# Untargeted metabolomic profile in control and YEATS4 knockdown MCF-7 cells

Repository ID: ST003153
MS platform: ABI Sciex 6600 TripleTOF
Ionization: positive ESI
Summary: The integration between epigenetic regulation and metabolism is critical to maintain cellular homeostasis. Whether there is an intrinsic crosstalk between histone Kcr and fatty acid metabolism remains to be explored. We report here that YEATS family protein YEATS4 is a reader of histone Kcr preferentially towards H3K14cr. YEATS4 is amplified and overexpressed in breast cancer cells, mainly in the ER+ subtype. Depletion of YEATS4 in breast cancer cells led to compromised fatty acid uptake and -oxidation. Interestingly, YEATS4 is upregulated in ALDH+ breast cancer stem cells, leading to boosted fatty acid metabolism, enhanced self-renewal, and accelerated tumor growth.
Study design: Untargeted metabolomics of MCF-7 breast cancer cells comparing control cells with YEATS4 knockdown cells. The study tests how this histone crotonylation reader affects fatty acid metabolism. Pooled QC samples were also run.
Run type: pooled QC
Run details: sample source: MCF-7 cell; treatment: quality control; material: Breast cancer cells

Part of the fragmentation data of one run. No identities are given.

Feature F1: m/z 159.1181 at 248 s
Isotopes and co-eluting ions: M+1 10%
weak, up to 20% at m/z 59.052 / 98.977 / 113.109 / 115.060 / 117.060 / 130.071.
strong, over 20% at m/z 42.035 / 55.055 / 72.082 / 132.083.

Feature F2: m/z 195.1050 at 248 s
weak, up to 20% at m/z 44.924.
strong, over 20% at m/z 55.057 / 72.083 / 82.013 / 85.016 / 98.976 / 113.112 / 132.082 / 142.076 / 159.126.

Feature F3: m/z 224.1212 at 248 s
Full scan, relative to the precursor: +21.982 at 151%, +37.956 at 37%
strong, over 20% at m/z 56.051 / 60.047 / 69.035 / 72.046 / 73.031 / 82.068 / 84.048 / 90.057 / 98.977 / 120.087.

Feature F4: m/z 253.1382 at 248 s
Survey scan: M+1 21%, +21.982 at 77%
strong, over 20% at m/z 43.017 / 45.037 / 56.966 / 103.039 / 105.857 / 125.055 / 140.045 / 147.900 / 171.055 / 207.193.

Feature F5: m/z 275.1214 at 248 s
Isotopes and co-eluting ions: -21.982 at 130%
weak, up to 20% at m/z 56.965 / 79.942.
strong, over 20% at m/z 98.976 / 102.968 / 155.031 / 157.018 / 174.042 / 197.096 / 217.112 / 275.118.

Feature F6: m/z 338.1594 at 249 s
strong, over 20% at m/z 41.918 / 59.057 / 78.988 / 84.871 / 87.027 / 101.063 / 101.910 / 176.044 / 180.106 / 204.046.

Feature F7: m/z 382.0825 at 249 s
weak, up to 20% at m/z 49.909 / 110.074 / 165.820 / 166.086 / 182.096.
strong, over 20% at m/z 86.099 / 132.104 / 183.097 / 250.029 / 341.144.

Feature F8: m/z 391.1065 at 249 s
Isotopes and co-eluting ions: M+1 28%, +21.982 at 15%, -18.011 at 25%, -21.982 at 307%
weak, up to 20% at m/z 70.037 / 71.087 / 81.067 / 167.040 / 176.076 / 299.038 / 306.088 / 373.090.
strong, over 20% at m/z 149.029 / 230.081.

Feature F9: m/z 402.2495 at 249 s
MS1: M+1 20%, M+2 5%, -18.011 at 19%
weak, up to 20% at m/z 71.091 / 74.054 / 86.096 / 101.063 / 104.874.
strong, over 20% at m/z 89.064 / 103.044 / 147.078 / 235.127 / 301.154.

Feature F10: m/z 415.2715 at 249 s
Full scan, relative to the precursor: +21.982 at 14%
strong, over 20% at m/z 70.065 / 86.099 / 156.928 / 157.101 / 183.161 / 185.099 / 243.050 / 270.062 / 298.181 / 328.235.

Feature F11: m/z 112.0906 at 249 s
strong, over 20% at m/z 42.040 / 43.030 / 52.020 / 54.036 / 57.993 / 59.057 / 69.047 / 70.069 / 83.061 / 95.031.

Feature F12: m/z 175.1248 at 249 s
weak, up to 20% at m/z 54.035 / 54.985 / 58.070 / 59.074 / 60.058 / 100.025 / 129.051 / 130.066.
strong, over 20% at m/z 70.067 / 88.024.

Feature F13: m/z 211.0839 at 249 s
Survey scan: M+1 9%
weak, up to 20% at m/z 70.067 / 74.912 / 81.003 / 100.993 / 108.017 / 122.031 / 124.043 / 128.991 / 194.077.
strong, over 20% at m/z 56.966.

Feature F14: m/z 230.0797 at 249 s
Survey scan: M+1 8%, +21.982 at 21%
weak, up to 20% at m/z 54.987 / 70.068 / 71.953 / 72.960 / 108.015 / 124.048 / 153.029 / 170.052.
strong, over 20% at m/z 56.965 / 98.977.

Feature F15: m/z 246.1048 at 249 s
weak, up to 20% at m/z 60.083 / 67.984 / 103.018 / 126.015 / 143.032 / 153.029 / 158.124.
strong, over 20% at m/z 56.965 / 85.030 / 98.979.

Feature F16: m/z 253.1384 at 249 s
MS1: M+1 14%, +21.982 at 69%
weak, up to 20% at m/z 40.067 / 45.904 / 57.074.
strong, over 20% at m/z 45.033 / 56.966 / 89.064 / 100.078 / 103.039 / 154.081 / 160.195.

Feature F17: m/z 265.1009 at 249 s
strong, over 20% at m/z 81.045 / 122.076 / 127.081 / 136.064 / 139.077 / 152.041 / 161.052 / 170.052 / 196.975 / 223.985.

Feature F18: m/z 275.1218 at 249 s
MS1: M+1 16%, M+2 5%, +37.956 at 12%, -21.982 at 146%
weak, up to 20% at m/z 54.927 / 59.063 / 86.009.
strong, over 20% at m/z 70.065 / 98.975 / 100.044 / 102.968 / 154.128 / 217.116 / 257.067.

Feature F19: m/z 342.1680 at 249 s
weak, up to 20% at m/z 56.968 / 140.043 / 188.064 / 240.994 / 284.127.
strong, over 20% at m/z 59.063 / 152.062 / 153.022 / 170.054 / 301.156.

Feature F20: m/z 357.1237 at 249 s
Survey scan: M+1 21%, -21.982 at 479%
strong, over 20% at m/z 59.061 / 59.978 / 68.055 / 153.023 / 170.056 / 210.021 / 256.967 / 266.056 / 301.151 / 339.101.

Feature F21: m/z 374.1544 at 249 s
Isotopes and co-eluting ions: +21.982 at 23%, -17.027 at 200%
weak, up to 20% at m/z 74.012 / 86.099 / 121.041 / 132.111 / 133.941 / 156.009 / 200.018 / 225.128 / 302.057.
strong, over 20% at m/z 243.047.

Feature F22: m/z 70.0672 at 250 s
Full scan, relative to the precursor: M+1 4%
strong, over 20% at m/z 40.812 / 42.361 / 43.055 / 44.810 / 44.931 / 47.513 / 50.478 / 52.191 / 59.416 / 70.069.

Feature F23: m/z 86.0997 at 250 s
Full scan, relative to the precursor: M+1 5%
weak, up to 20% at m/z 42.038 / 43.053 / 53.016 / 53.998 / 56.050 / 57.061 / 69.071 / 86.101.
strong, over 20% at m/z 41.040 / 44.050.

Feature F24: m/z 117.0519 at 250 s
weak, up to 20% at m/z 44.983 / 46.994 / 49.002 / 73.995 / 84.998 / 117.054.
strong, over 20% at m/z 43.029 / 54.034 / 89.018 / 102.026.

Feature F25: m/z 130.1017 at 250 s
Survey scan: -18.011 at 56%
weak, up to 20% at m/z 41.042 / 43.056 / 68.049 / 71.052 / 84.084 / 102.032.
strong, over 20% at m/z 70.067.

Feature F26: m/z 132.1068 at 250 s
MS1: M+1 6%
weak, up to 20% at m/z 55.054 / 69.073.
strong, over 20% at m/z 41.041 / 43.055 / 44.050 / 86.099.

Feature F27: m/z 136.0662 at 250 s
weak, up to 20% at m/z 43.058 / 46.073 / 67.031 / 94.039 / 109.014.
strong, over 20% at m/z 44.049 / 86.097 / 92.028 / 119.036 / 136.065.

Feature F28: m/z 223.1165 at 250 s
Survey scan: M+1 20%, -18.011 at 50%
weak, up to 20% at m/z 99.980 / 107.052.
strong, over 20% at m/z 59.062 / 91.056 / 95.052 / 98.975 / 119.053 / 123.047 / 136.078 / 147.047.

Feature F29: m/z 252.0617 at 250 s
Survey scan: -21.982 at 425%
weak, up to 20% at m/z 70.067 / 108.012 / 122.032 / 140.041 / 142.054 / 152.048 / 190.066.
strong, over 20% at m/z 56.966 / 124.045 / 170.052.

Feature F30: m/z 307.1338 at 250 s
weak, up to 20% at m/z 56.969 / 81.046 / 158.084 / 170.054 / 174.038 / 225.019.
strong, over 20% at m/z 122.074 / 144.053 / 164.087 / 175.046.
